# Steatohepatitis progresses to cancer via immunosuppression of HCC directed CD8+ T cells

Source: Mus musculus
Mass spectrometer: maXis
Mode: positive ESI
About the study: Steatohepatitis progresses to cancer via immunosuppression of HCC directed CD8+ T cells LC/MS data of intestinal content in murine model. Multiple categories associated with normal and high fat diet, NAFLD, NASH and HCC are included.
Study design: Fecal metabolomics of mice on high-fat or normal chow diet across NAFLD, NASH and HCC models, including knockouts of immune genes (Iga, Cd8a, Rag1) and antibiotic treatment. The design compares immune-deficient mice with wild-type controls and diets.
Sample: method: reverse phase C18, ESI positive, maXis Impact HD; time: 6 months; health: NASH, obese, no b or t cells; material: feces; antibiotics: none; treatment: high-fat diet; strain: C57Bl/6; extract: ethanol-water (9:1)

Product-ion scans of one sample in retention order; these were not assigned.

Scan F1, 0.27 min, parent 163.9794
strong (>30%): 142.035 163.980
medium (5-30%): 114.037 119.011 124.026 127.021 128.068 134.043 141.045 146.080 148.995 149.030 152.060 160.044
weak (<5%): 86.995 127.041 135.029 143.038 161.054

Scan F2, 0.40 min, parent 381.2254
strong (>30%): 126.056 204.089 250.130
medium (5-30%): 132.102 138.056 144.065 168.066 186.078 187.082 205.090 251.135
weak (<5%): 81.033 86.095 127.061 136.065 137.047 159.027 231.102 232.118 250.098 331.222 379.205

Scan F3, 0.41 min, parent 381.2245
strong (>30%): 126.055 138.055 186.078 204.088 250.131
medium (5-30%): 84.046 132.103 139.059 144.067 168.070 205.090 251.133
weak (<5%): 103.057 110.072 127.035 132.083 145.071 151.039 175.112 176.096 193.005 204.979 219.140 231.097 232.079 244.082 250.078 269.163 279.057 281.988 297.146 316.106 327.675 329.201 338.081 379.282

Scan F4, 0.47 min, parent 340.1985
strong (>30%): 132.102
medium (5-30%): 86.096 133.105 136.079 274.098
weak (<5%): 89.110 118.087 141.103 159.031 170.082 193.002 223.101 227.105 243.192 257.110 267.103 271.001 293.110 298.070 329.204 331.216 338.191

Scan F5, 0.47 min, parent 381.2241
strong (>30%): 126.055 138.056 186.076 204.089 250.129
medium (5-30%): 96.045 110.073 127.059 144.067 168.068 187.080 205.092 251.138
weak (<5%): 84.045 84.081 98.057 101.107 121.029 131.122 139.063 155.100 159.034 171.025 175.107 176.092 204.055 213.091 217.125 232.977 235.095 272.139 275.091 311.205 347.058 379.202 379.281

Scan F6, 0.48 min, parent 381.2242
strong (>30%): 138.055 186.079 204.088 250.131
medium (5-30%): 110.072 126.056 132.104 144.068 168.065 205.093 251.128 316.102
weak (<5%): 81.033 86.097 101.072 118.089 119.057 139.052 175.003 181.986 187.084 203.033 204.029 206.097 215.991 222.106 230.205 244.077 245.080 248.150 253.146 283.014 317.110 320.102 361.117 379.121

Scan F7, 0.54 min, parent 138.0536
strong (>30%): 138.053
medium (5-30%): 84.080 94.042 105.070 110.032 119.036 120.042 121.065 127.041 134.015

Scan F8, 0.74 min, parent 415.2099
strong (>30%): 204.088 250.130
medium (5-30%): 120.080 126.060 138.055 144.064 166.086 168.068 175.119 186.080 205.089 217.128 272.110 413.195
weak (<5%): 92.060 98.029 108.045 137.050 156.068 173.925 187.106 195.019 203.049 203.110 226.119 242.082 260.065 289.151 290.112 293.024 298.141 337.213 339.224 356.192 357.236 383.153

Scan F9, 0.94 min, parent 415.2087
strong (>30%): 138.057 186.076 204.088 250.131
medium (5-30%): 120.079 126.055 144.066 166.092 168.065 175.120 244.152
weak (<5%): 75.045 121.089 124.045 131.087 135.068 137.990 140.069 147.071 157.060 167.094 177.117 187.132 193.058 227.102 228.111 252.146 266.258 277.982 313.130 323.692 327.176 331.215 357.238 389.249 390.948

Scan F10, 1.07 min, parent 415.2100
strong (>30%): 144.067 204.087 250.131
medium (5-30%): 109.029 120.080 126.058 132.099 136.076 137.048 138.058 139.060 140.064 145.068 155.084 166.089 167.093 168.065 175.108 186.080 187.085 201.122 222.049 246.148 250.176 251.139 256.020 263.951 270.149 276.052 287.025 359.023 413.223 413.260
weak (<5%): 104.052 296.041 339.189

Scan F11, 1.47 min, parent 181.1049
strong (>30%): 98.981 113.966 130.067 132.078 140.968 141.961 143.074 157.978 159.092 159.972 170.062 173.091 175.126 181.103
medium (5-30%): 83.982 96.089 97.967 99.030 114.073 115.057 115.090 116.986 120.083 127.078 133.991 142.070 144.080 145.012 145.078 147.119 161.084 163.018 168.046 174.096 177.989 179.133

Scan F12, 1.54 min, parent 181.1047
strong (>30%): 130.067 132.081 141.959 144.082 159.092 159.969 170.061 173.091 175.121 181.105
medium (5-30%): 85.099 87.078 104.052 112.087 113.964 115.053 115.097 116.070 120.081 125.987 126.963 130.096 131.978 135.072 137.003 143.073 148.988 157.107 157.123 158.071 158.974 159.072 168.048 171.061 172.121 173.161
